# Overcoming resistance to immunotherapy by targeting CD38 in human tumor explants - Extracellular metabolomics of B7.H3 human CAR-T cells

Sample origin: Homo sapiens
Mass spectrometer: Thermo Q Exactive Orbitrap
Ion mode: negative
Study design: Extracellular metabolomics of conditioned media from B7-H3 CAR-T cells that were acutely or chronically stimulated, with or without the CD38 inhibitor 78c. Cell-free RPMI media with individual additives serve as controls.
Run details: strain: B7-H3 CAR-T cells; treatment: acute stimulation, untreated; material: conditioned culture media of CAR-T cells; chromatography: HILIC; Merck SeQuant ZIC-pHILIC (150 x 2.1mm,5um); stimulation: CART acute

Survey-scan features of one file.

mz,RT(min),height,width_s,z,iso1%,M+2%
177.040,9.14,7.4e5,13,-,-,-
287.057,9.14,7.0e5,11,-,-,-
193.035,9.14,6.2e5,14,-,-,-
155.035,9.14,4.7e5,22,-,-,-
275.053,9.14,4.4e5,6,-,-,-
449.109,9.14,3.7e5,13,-,-,-
208.934,9.14,3.6e5,13,-,-,-
103.040,9.14,3.2e5,18,-,-,-
278.981,9.14,2.9e5,10,-,-,-
424.079,9.14,2.7e5,6,-,-,-
97.029,9.16,2.1e6,16,-,-,-
335.061,9.16,1.4e6,10,-,-,-
205.052,9.16,1.3e6,25,-,-,-
317.024,9.16,1.1e6,10,-,-,-
141.018,9.16,9.5e5,26,-,-,-
118.980,9.16,8.4e5,14,-,-,-
435.078,9.16,8.2e5,17,-,-,-
409.025,9.16,8.2e5,10,-,-,-
455.084,9.16,6.8e5,11,-,-,-
127.040,9.16,5.9e5,22,-,-,-
221.012,9.16,5.7e5,13,-,-,-
425.074,9.16,5.4e5,11,-,-,-
269.047,9.16,4.4e5,10,-,-,-
176.044,9.16,3.9e5,7,-,-,-
173.045,9.16,3.2e5,6,-,-,-
381.101,9.16,3.1e5,8,-,-,-
81.034,9.16,2.6e5,14,-,-,-
546.171,9.18,1.8e6,9,-,-,-
225.061,9.18,5.9e5,13,-,-,-
205.035,9.18,4.4e5,6,-,-,-
148.043,9.18,3.9e5,22,-,-,-
167.035,9.18,3.2e5,14,-,-,-
394.103,9.18,2.8e5,7,-,-,-
380.086,9.18,2.7e5,8,-,-,-
151.040,9.18,2.5e5,22,-,-,-
453.105,9.19,8.0e5,10,-,-,-
381.084,9.19,7.7e5,17,-,-,-
96.977,9.19,7.0e5,24,-,-,-
391.068,9.19,4.5e5,10,-,-,-
161.052,9.19,4.3e5,7,-,-,-
223.045,9.19,4.2e5,13,-,-,-
559.132,9.19,3.4e5,9,-,-,-
215.055,9.19,3.4e5,10,-,-,-
463.092,9.19,3.1e5,7,-,-,-
181.050,9.19,3.0e5,11,-,-,-
465.105,9.19,2.9e5,6,-,-,-
234.061,9.19,2.6e5,7,-,-,-
361.076,9.19,2.5e5,7,-,-,-
554.158,9.21,2.5e6,9,-,-,-
135.029,9.21,2.2e6,19,-,-,-
245.030,9.21,1.9e6,23,1,12,-
321.079,9.21,1.0e6,18,-,-,-
378.085,9.21,9.8e5,13,-,-,-
395.099,9.21,8.5e5,10,-,-,-
155.994,9.21,7.4e5,7,-,-,-
395.083,9.21,5.5e5,14,-,-,-
139.040,9.21,5.5e5,10,-,-,-
511.110,9.21,4.2e5,14,-,-,-
425.110,9.21,4.1e5,14,-,-,-
140.035,9.21,3.9e5,30,-,-,-
169.050,9.21,3.6e5,6,-,-,-
307.084,9.21,3.6e5,16,-,-,-
207.050,9.21,3.5e5,10,-,-,-
263.040,9.21,3.4e5,19,-,-,-
406.080,9.21,3.3e5,10,-,-,-
394.079,9.21,3.3e5,17,-,-,-
377.072,9.21,3.1e5,13,-,-,-
471.078,9.21,3.0e5,11,-,-,-
285.025,9.21,2.2e5,11,-,-,-
203.020,9.23,2.6e6,11,-,-,-
361.007,9.23,1.3e6,13,-,-,-
445.082,9.23,1.1e6,9,-,-,-
535.155,9.23,1.1e6,9,1,27,-
239.064,9.23,9.6e5,8,-,-,-
371.071,9.23,6.9e5,10,-,-,-
227.064,9.23,6.7e5,9,-,-,-
123.008,9.23,6.2e5,38,-,-,-
87.045,9.23,4.5e5,19,-,-,-
281.027,9.23,3.8e5,7,-,-,-
365.135,9.23,3.3e5,14,-,-,-
221.066,9.23,2.6e5,11,-,-,-
249.061,9.23,2.6e5,11,-,-,-
350.077,9.25,1.5e6,11,-,-,-
300.119,9.25,9.4e5,14,-,-,-
135.045,9.25,9.3e5,92,-,-,-
322.082,9.25,7.9e5,11,-,-,-
205.017,9.25,7.8e5,11,-,-,-
371.083,9.25,6.7e5,16,-,-,-
367.081,9.25,4.8e5,9,-,-,-
539.121,9.25,3.9e5,8,-,-,-
360.010,9.25,3.4e5,8,-,-,-
423.094,9.25,3.2e5,14,-,-,-
553.160,9.25,3.0e5,8,-,-,-
164.056,9.25,2.9e5,8,-,-,-
123.045,9.25,2.8e5,19,-,-,-
417.051,9.25,2.6e5,6,-,-,-
365.089,9.25,2.5e5,10,-,-,-
166.051,9.25,2.4e5,22,-,-,-
309.109,9.25,2.3e5,8,-,-,-
323.078,9.27,2.4e6,10,1,12,-
495.163,9.27,1.5e6,7,1,13,-
121.029,9.27,9.8e5,25,-,-,-
145.108,9.27,9.0e5,11,-,-,-
332.114,9.27,8.2e5,6,-,-,-
227.103,9.27,7.8e5,17,-,-,-
175.061,9.27,7.6e5,9,-,-,-
362.090,9.27,5.8e5,13,-,-,-
497.137,9.27,5.2e5,9,-,-,-
567.118,9.27,4.9e5,6,-,-,-
481.147,9.27,4.6e5,8,-,-,-
307.047,9.27,4.6e5,18,-,-,-
361.058,9.27,4.1e5,13,-,-,-
229.044,9.27,3.4e5,9,-,-,-
335.095,9.27,3.4e5,11,-,-,-
433.079,9.27,3.2e5,13,-,-,-
187.072,9.27,3.2e5,9,-,-,-
703.210,9.27,3.0e5,7,-,-,-
347.077,9.27,2.4e5,13,-,-,-
313.099,9.27,2.4e5,8,-,-,-
101.072,9.29,1.4e6,9,-,-,-
99.045,9.29,1.3e6,25,-,-,-
459.169,9.29,1.1e6,7,1,25,-
333.063,9.29,9.8e5,11,-,-,-
181.038,9.29,5.9e5,11,-,-,-
507.126,9.29,5.4e5,7,-,-,-
352.077,9.29,5.3e5,10,-,-,-
315.100,9.29,5.1e5,7,-,-,-
336.093,9.29,4.7e5,11,-,-,-
84.045,9.29,3.6e5,8,-,-,-
126.019,9.29,3.6e5,28,-,-,-
204.056,9.29,3.2e5,21,-,-,-
356.149,9.29,2.4e5,6,-,-,-
185.041,9.29,2.4e5,8,-,-,-
307.077,9.29,2.3e5,14,-,-,-
335.078,9.29,2.2e5,10,-,-,-
385.091,9.29,2.1e5,7,-,-,-
291.130,9.31,2.2e6,7,1,9,-
481.163,9.31,2.2e6,10,1,17,-
82.030,9.31,2.1e6,8,-,-,-
109.040,9.31,2.1e6,10,-,-,-
320.067,9.31,1.9e6,9,-,-,-
382.103,9.31,1.6e6,8,-,-,-
329.086,9.31,1.5e6,9,-,-,-
165.019,9.31,1.4e6,14,-,-,-
98.025,9.31,8.5e5,48,-,-,-
183.017,9.31,7.3e5,10,-,-,-
319.026,9.31,5.9e5,10,-,-,-
245.077,9.31,5.1e5,10,-,-,-
247.093,9.31,4.8e5,10,-,-,-
447.094,9.31,3.1e5,8,-,-,-
125.035,9.33,1.3e6,10,-,-,-
449.122,9.33,1.2e6,7,-,-,-
100.040,9.33,1.2e6,23,-,-,-
349.077,9.33,8.7e5,13,-,-,-
188.104,9.33,7.5e5,9,-,-,-
275.088,9.33,7.4e5,9,-,-,-
267.047,9.33,6.4e5,10,-,-,-
218.067,9.33,6.1e5,10,-,-,-
649.215,9.33,4.8e5,9,-,-,-
458.125,9.33,4.7e5,5,-,-,-
217.082,9.33,4.6e5,8,-,-,-
289.067,9.33,4.4e5,9,-,-,-
359.071,9.33,4.4e5,8,-,-,-
487.177,9.33,4.3e5,9,-,-,-
117.036,9.33,3.2e5,10,-,-,-
277.037,9.33,3.0e5,10,-,-,-
216.051,9.33,2.7e5,9,-,-,-
607.226,9.33,2.5e5,6,-,-,-
285.094,9.33,2.5e5,10,-,-,-
97.040,9.33,2.3e5,10,-,-,-
133.014,9.35,2.6e6,24,-,-,-
293.098,9.35,2.4e6,10,-,-,-
294.993,9.35,1.2e6,8,-,-,-
145.110,9.35,8.1e5,9,-,-,-
259.057,9.35,5.2e5,10,-,-,-
454.136,9.35,3.8e5,7,-,-,-
460.109,9.35,3.5e5,5,-,-,-
377.088,9.35,3.3e5,11,-,-,-
209.093,9.35,2.7e5,22,-,-,-
292.058,9.37,1.5e6,7,-,-,-
319.078,9.37,7.6e5,8,-,-,-
299.024,9.37,6.7e5,7,-,-,-
372.970,9.37,4.1e5,8,-,-,-
136.040,9.37,3.0e5,48,-,-,-
142.998,9.39,2.6e6,11,1,10,-
362.077,9.39,2.5e6,8,-,-,-
311.109,9.39,9.2e5,8,-,-,-
176.056,9.39,6.3e5,10,-,-,-
208.985,9.39,4.5e5,14,-,-,-
189.040,9.39,4.1e5,14,-,-,-
157.123,9.39,4.0e5,32,-,-,-
315.071,9.39,3.9e5,7,-,-,-
283.264,9.39,2.9e5,43,-,-,-
274.073,9.39,2.5e5,6,-,-,-
293.997,9.39,2.3e5,8,-,-,-
337.088,9.40,7.4e5,8,-,-,-
450.105,9.40,5.0e5,6,-,-,-
175.087,9.40,4.5e5,17,-,-,-
467.148,9.40,4.4e5,7,-,-,-
391.032,9.40,4.1e5,17,-,-,-
203.067,9.40,4.0e5,11,-,-,-
257.077,9.40,3.9e5,10,-,-,-
271.003,9.40,3.7e5,8,-,-,-
277.115,9.40,3.0e5,6,-,-,-
164.035,9.40,2.6e5,13,-,-,-
373.057,9.40,2.4e5,10,-,-,-
175.016,9.42,2.3e6,7,-,-,-
226.996,9.42,2.0e6,18,1,6,36
329.032,9.42,1.2e6,9,-,-,-
383.046,9.42,9.8e5,25,-,-,-
319.047,9.42,9.8e5,10,-,-,-
300.039,9.42,9.3e5,10,-,-,-
356.975,9.42,8.0e5,15,-,-,-
343.076,9.42,7.9e5,8,-,-,-
175.014,9.42,6.9e5,11,-,-,-
305.062,9.42,6.1e5,7,-,-,-
365.036,9.42,5.8e5,11,-,-,-
323.073,9.42,5.6e5,7,-,-,-
174.962,9.42,5.1e5,11,-,-,-
278.042,9.42,5.1e5,7,-,-,-
307.030,9.42,4.5e5,15,-,-,-
115.023,9.42,4.4e5,10,-,-,-
442.120,9.42,3.4e5,7,-,-,-
157.014,9.42,2.5e5,39,-,-,-
374.053,9.44,9.8e5,9,-,-,-
346.046,9.44,9.6e5,9,-,-,-
341.109,9.44,8.0e5,14,-,-,-
278.002,9.44,7.2e5,13,-,-,-
348.062,9.44,7.2e5,10,-,-,-
278.051,9.44,6.8e5,13,-,-,-
126.056,9.44,6.4e5,44,-,-,-
108.045,9.44,6.3e5,56,-,-,-
322.021,9.44,5.9e5,8,-,-,-
111.020,9.44,5.7e5,11,-,-,-
357.027,9.44,5.3e5,9,-,-,-
123.902,9.44,5.1e5,53,-,-,-
222.043,9.44,5.1e5,10,-,-,-
328.035,9.44,3.1e5,8,-,-,-
254.015,9.44,3.0e5,15,-,-,-
453.132,9.44,3.0e5,5,-,-,-
332.030,9.44,2.6e5,9,-,-,-
473.162,9.44,2.4e5,6,-,-,-
137.035,9.44,2.2e5,14,-,-,-
153.028,9.46,2.2e6,13,-,-,-
285.081,9.46,1.5e6,10,-,-,-
452.095,9.46,1.4e6,13,-,-,-
201.021,9.46,1.3e6,10,-,-,-
335.042,9.46,9.7e5,11,-,-,-
95.025,9.46,9.4e5,10,-,-,-
333.027,9.46,7.9e5,17,-,-,-
345.026,9.46,6.7e5,10,-,-,-
132.043,9.46,6.6e5,8,-,-,-
366.067,9.46,4.5e5,18,-,-,-
369.056,9.46,4.1e5,18,-,-,-
344.043,9.46,4.0e5,9,-,-,-
437.019,9.46,3.9e5,8,-,-,-
197.006,9.46,3.7e5,11,-,-,-
301.055,9.46,3.5e5,7,-,-,-
188.020,9.46,3.3e5,13,-,-,-
507.079,9.46,2.7e5,7,-,-,-
169.002,9.46,2.6e5,11,-,-,-
429.048,9.46,2.4e5,8,-,-,-
339.056,9.48,2.4e6,14,1,14,-
329.060,9.48,1.2e6,9,1,17,-
309.046,9.48,9.9e5,20,1,16,-
253.002,9.48,5.6e5,16,-,-,-
200.024,9.48,4.2e5,10,-,-,-
355.051,9.48,4.0e5,17,-,-,-
325.041,9.48,4.0e5,16,-,-,-
112.988,9.48,3.8e5,9,-,-,-
334.046,9.48,3.5e5,8,-,-,-
341.072,9.48,3.3e5,14,-,-,-
169.098,9.48,2.6e5,83,-,-,-
377.053,9.48,2.5e5,13,-,-,-
255.114,9.48,2.5e5,15,-,-,-
328.052,9.48,2.2e5,9,-,-,-
373.039,9.50,1.2e6,8,-,-,-
372.030,9.50,3.5e5,10,-,-,-
391.051,9.50,3.2e5,14,-,-,-
175.039,9.52,4.6e5,7,-,-,-
174.998,9.52,3.5e5,13,-,-,-
131.041,9.52,3.1e5,11,-,-,-
323.028,9.52,2.6e5,13,-,-,-
346.137,9.52,2.5e5,22,-,-,-
577.901,9.52,2.3e5,24,3,85,-
432.673,9.54,4.4e5,17,-,-,-
432.923,9.54,4.1e5,15,-,-,-
189.004,9.54,3.8e5,16,-,-,-
96.009,9.54,2.5e5,50,-,-,-
355.979,9.54,2.5e5,16,-,-,-
309.080,9.56,7.7e5,24,-,-,-
866.357,9.56,7.4e5,24,1,61,-
337.077,9.56,5.5e5,9,-,-,-
188.056,9.56,4.0e5,9,-,-,-
123.056,9.56,3.5e5,36,-,-,-
132.868,9.56,3.3e5,8,-,-,-
336.057,9.56,3.1e5,15,-,-,-
148.043,9.56,2.6e5,17,-,-,-
275.021,9.56,2.4e5,16,-,-,-
91.040,9.58,1.3e6,106,-,-,-
349.041,9.58,8.3e5,16,-,-,-
261.072,9.58,8.0e5,17,-,-,-
577.233,9.58,6.7e5,10,3,72,-
117.036,9.58,3.3e5,22,-,-,-
345.937,9.60,2.3e5,16,-,-,-
307.066,9.60,2.3e5,15,-,-,-
866.858,9.62,6.5e5,21,-,-,-
201.099,9.62,3.6e5,13,-,-,-
166.054,9.63,7.8e5,81,-,-,-
243.062,9.63,5.1e5,13,-,-,-
385.062,9.63,2.8e5,14,-,-,-
247.081,9.63,2.4e5,9,-,-,-
242.961,9.63,2.4e5,62,-,-,-
232.924,9.65,3.9e5,62,-,-,-
229.035,9.65,2.7e5,44,-,-,-
265.082,9.67,1.8e6,13,-,-,-
324.093,9.67,1.1e6,13,-,-,-
258.920,9.67,4.0e5,14,-,-,-
258.070,9.67,3.3e5,7,-,-,-
291.035,9.67,2.6e5,43,-,-,-
193.035,9.69,1.0e6,17,-,-,-
259.045,9.69,7.1e5,23,-,-,-
177.040,9.69,5.4e5,13,-,-,-
279.035,9.69,5.1e5,12,-,-,-
257.030,9.69,4.5e5,7,-,-,-
217.029,9.71,2.3e6,7,-,-,-
379.068,9.71,2.0e6,10,-,-,-
321.063,9.71,1.5e6,7,-,-,-
340.125,9.71,1.4e6,12,-,-,-
220.028,9.71,1.3e6,14,-,-,-
284.098,9.71,1.2e6,6,-,-,-
201.040,9.71,1.2e6,20,-,-,-
203.019,9.71,1.1e6,13,-,-,-
351.073,9.71,8.3e5,10,-,-,-
353.089,9.71,5.8e5,9,-,-,-
307.114,9.71,5.5e5,14,-,-,-
291.072,9.71,4.3e5,10,-,-,-
292.084,9.71,3.6e5,7,-,-,-
204.051,9.71,3.4e5,12,-,-,-
200.056,9.71,3.4e5,16,-,-,-
208.934,9.71,3.1e5,5,-,-,-
185.009,9.71,3.0e5,23,-,-,-
272.086,9.71,2.8e5,7,-,-,-
148.061,9.71,2.6e5,13,-,-,-
288.053,9.71,2.5e5,8,-,-,-
289.067,9.71,2.5e5,17,-,-,-
130.014,9.71,2.2e5,59,-,-,-
323.062,9.73,2.5e6,25,1,14,-
231.059,9.73,1.4e6,8,-,-,-
257.033,9.73,7.9e5,9,-,-,-
251.040,9.73,7.9e5,25,-,-,-
278.000,9.73,7.3e5,8,-,-,-
175.061,9.73,5.7e5,10,-,-,-
303.996,9.73,3.1e5,8,-,-,-
253.041,9.73,3.1e5,5,-,-,-
219.050,9.75,2.4e6,12,1,11,-
246.042,9.75,2.2e6,9,-,-,-
365.053,9.75,2.1e6,15,1,14,-
305.051,9.75,1.7e6,21,1,13,-
390.981,9.75,1.1e6,57,1,17,-
382.100,9.75,8.3e5,8,-,-,-
217.063,9.75,8.2e5,6,-,-,-
243.014,9.75,6.9e5,12,-,-,-
236.987,9.75,6.4e5,15,-,-,-
215.019,9.75,6.3e5,17,-,-,-
285.986,9.75,6.2e5,10,-,-,-
364.057,9.75,5.5e5,16,-,-,-
248.041,9.75,5.4e5,8,-,-,-
364.985,9.75,5.3e5,12,-,-,-
159.041,9.75,5.2e5,21,-,-,-
208.009,9.75,5.0e5,9,-,-,-
266.998,9.75,4.8e5,13,-,-,-
332.976,9.75,4.2e5,12,-,-,-
194.905,9.75,3.8e5,27,-,-,-
234.061,9.75,3.8e5,9,-,-,-
144.028,9.75,3.4e5,10,-,-,-
176.056,9.75,3.0e5,10,-,-,-
216.067,9.75,2.5e5,6,-,-,-
319.030,9.75,2.3e5,38,-,-,-
295.093,9.75,2.2e5,12,-,-,-
160.025,9.77,2.3e6,35,-,-,-
304.048,9.77,1.2e6,8,-,-,-
190.035,9.77,1.2e6,54,-,-,-
108.042,9.77,1.0e6,12,-,-,-
276.053,9.77,1.0e6,8,-,-,-
273.070,9.77,9.6e5,6,-,-,-
141.019,9.77,6.8e5,28,-,-,-
314.965,9.77,6.7e5,16,-,-,-
245.046,9.77,6.4e5,9,-,-,-
77.028,9.77,4.7e5,12,-,-,-
213.016,9.77,4.1e5,12,-,-,-
216.051,9.77,3.7e5,13,-,-,-
295.052,9.77,3.7e5,6,-,-,-
264.053,9.77,2.6e5,7,-,-,-
222.991,9.77,2.5e5,16,-,-,-
278.068,9.77,2.5e5,7,-,-,-
505.012,9.77,2.4e5,15,-,-,-
72.009,9.77,2.2e5,15,-,-,-
191.028,9.77,2.1e5,22,-,-,-
313.968,9.77,2.1e5,17,-,-,-
